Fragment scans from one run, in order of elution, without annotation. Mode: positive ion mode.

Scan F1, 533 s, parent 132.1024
minor (4 to 15%) at m/z 82.051, 86.095, 100.959.
major (15 to 50%) at m/z 111.023.
dominant (over 50%) at m/z 132.104.

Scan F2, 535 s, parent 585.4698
trace (up to 4%) at m/z 90.975, 173.159, 190.902, 221.138, 244.171, 248.857, 254.145, 258.896, 372.354, 386.779, 462.688, 505.445, 582.512.
dominant (over 50%) at m/z 585.470.

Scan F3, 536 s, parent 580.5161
major (15 to 50%) at m/z 135.112, 165.125, 197.225, 255.272, 279.196, 281.296, 310.312, 311.082, 535.520, 564.499, 574.684, 577.420.
dominant (over 50%) at m/z 563.482, 580.514.

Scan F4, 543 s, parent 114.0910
minor (4 to 15%) at m/z 113.068.
dominant (over 50%) at m/z 114.091.

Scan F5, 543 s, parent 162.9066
dominant (over 50%) at m/z 134.978, 162.908.

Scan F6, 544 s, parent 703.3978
minor (4 to 15%) at m/z 257.084, 563.405.
major (15 to 50%) at m/z 223.065, 224.167, 242.942, 355.056, 417.229, 445.124, 496.846, 674.885, 679.461, 682.480, 701.558.
dominant (over 50%) at m/z 703.400.

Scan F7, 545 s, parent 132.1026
major (15 to 50%) at m/z 115.967, 124.964.
dominant (over 50%) at m/z 86.096, 132.100.

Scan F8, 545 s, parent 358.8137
minor (4 to 15%) at m/z 313.188, 357.180.
major (15 to 50%) at m/z 153.088, 168.884, 208.909, 226.953, 243.145, 296.140, 322.817.
dominant (over 50%) at m/z 190.902, 357.226.

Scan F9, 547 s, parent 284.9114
minor (4 to 15%) at m/z 159.160.
major (15 to 50%) at m/z 136.087, 216.919, 256.890, 267.038, 268.272, 281.910.
dominant (over 50%) at m/z 261.897.

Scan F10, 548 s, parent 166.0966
minor (4 to 15%) at m/z 124.089.
major (15 to 50%) at m/z 80.947, 83.059, 86.060, 125.089, 148.091.
dominant (over 50%) at m/z 166.100.

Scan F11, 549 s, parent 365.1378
trace (up to 4%) at m/z 347.350.
minor (4 to 15%) at m/z 310.827.
major (15 to 50%) at m/z 162.907, 192.029, 197.020, 271.316, 279.141, 317.254, 363.223.
dominant (over 50%) at m/z 365.142.

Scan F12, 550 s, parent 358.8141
major (15 to 50%) at m/z 184.889, 188.905, 191.900, 195.148, 313.195, 343.152, 356.390, 356.971.
dominant (over 50%) at m/z 190.897.

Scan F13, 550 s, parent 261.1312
major (15 to 50%) at m/z 228.901.
dominant (over 50%) at m/z 201.876, 215.130, 243.114.

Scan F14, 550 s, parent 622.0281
minor (4 to 15%) at m/z 217.119, 310.945, 336.811, 368.354, 619.524, 620.457.
major (15 to 50%) at m/z 117.088, 251.118, 284.819, 351.952, 373.970, 454.742, 540.006.
dominant (over 50%) at m/z 622.029.

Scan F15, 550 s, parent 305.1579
major (15 to 50%) at m/z 235.900, 283.894, 303.241.
dominant (over 50%) at m/z 80.951, 113.063, 204.851, 211.891, 221.110, 240.870, 240.899, 243.146, 266.028, 281.903, 287.292.

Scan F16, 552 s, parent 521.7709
minor (4 to 15%) at m/z 209.895, 241.870, 263.160, 288.827, 308.950, 394.292, 475.303, 498.487.
major (15 to 50%) at m/z 191.899, 208.911, 255.221, 308.832, 487.754.
dominant (over 50%) at m/z 190.903.

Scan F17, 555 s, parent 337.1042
minor (4 to 15%) at m/z 87.042, 153.109, 190.914, 250.144, 258.175, 302.844, 335.215, 335.269.
dominant (over 50%) at m/z 337.105.

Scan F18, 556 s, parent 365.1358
minor (4 to 15%) at m/z 184.888, 223.104, 224.094, 265.104, 296.861, 318.253.
dominant (over 50%) at m/z 365.136.

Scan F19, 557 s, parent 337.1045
trace (up to 4%) at m/z 163.932.
minor (4 to 15%) at m/z 212.977, 310.867, 321.038, 321.129, 335.231.
dominant (over 50%) at m/z 337.108.

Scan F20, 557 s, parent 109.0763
major (15 to 50%) at m/z 98.511.
dominant (over 50%) at m/z 109.077.

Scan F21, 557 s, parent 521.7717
minor (4 to 15%) at m/z 184.886, 191.902, 336.278, 441.352, 465.805, 483.348.
major (15 to 50%) at m/z 188.911, 192.893, 213.087, 310.854, 342.776, 393.225, 500.998.
dominant (over 50%) at m/z 190.900.

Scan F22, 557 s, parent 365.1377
minor (4 to 15%) at m/z 151.095, 285.115.
major (15 to 50%) at m/z 184.888, 302.928, 363.345.
dominant (over 50%) at m/z 365.133.

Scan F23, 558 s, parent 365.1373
minor (4 to 15%) at m/z 203.024, 284.089, 363.194.
major (15 to 50%) at m/z 107.967, 124.086, 126.152, 151.094, 294.986, 348.327.
dominant (over 50%) at m/z 365.139.

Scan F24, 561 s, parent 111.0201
dominant (over 50%) at m/z 99.102.

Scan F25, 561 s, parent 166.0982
major (15 to 50%) at m/z 124.099, 125.084, 148.082, 149.080.
dominant (over 50%) at m/z 166.100.

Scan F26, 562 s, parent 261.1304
major (15 to 50%) at m/z 93.070, 111.082, 162.074, 177.076, 255.900.
dominant (over 50%) at m/z 261.127.

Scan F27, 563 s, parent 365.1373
minor (4 to 15%) at m/z 151.123.
major (15 to 50%) at m/z 307.290, 347.331, 363.159.
dominant (over 50%) at m/z 365.139.

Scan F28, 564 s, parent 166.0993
minor (4 to 15%) at m/z 125.093, 148.090.
major (15 to 50%) at m/z 124.087.
dominant (over 50%) at m/z 166.100.

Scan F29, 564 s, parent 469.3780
trace (up to 4%) at m/z 370.296.
minor (4 to 15%) at m/z 174.790, 253.882, 258.893, 287.191, 300.111, 302.996, 467.350.
major (15 to 50%) at m/z 306.195.
dominant (over 50%) at m/z 469.382.

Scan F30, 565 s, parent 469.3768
minor (4 to 15%) at m/z 104.969, 277.968, 302.022, 430.968, 451.354, 467.394.
major (15 to 50%) at m/z 111.088, 290.835.
dominant (over 50%) at m/z 469.382.

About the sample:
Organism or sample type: Homo sapiens
Instrument: maXis
Extract: ethanol-water 1:1
Clinical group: healthy
Material: facial skin swab
Method: C18 reverse phase, ESI positive, maXis
Study: Shiseido skin samples
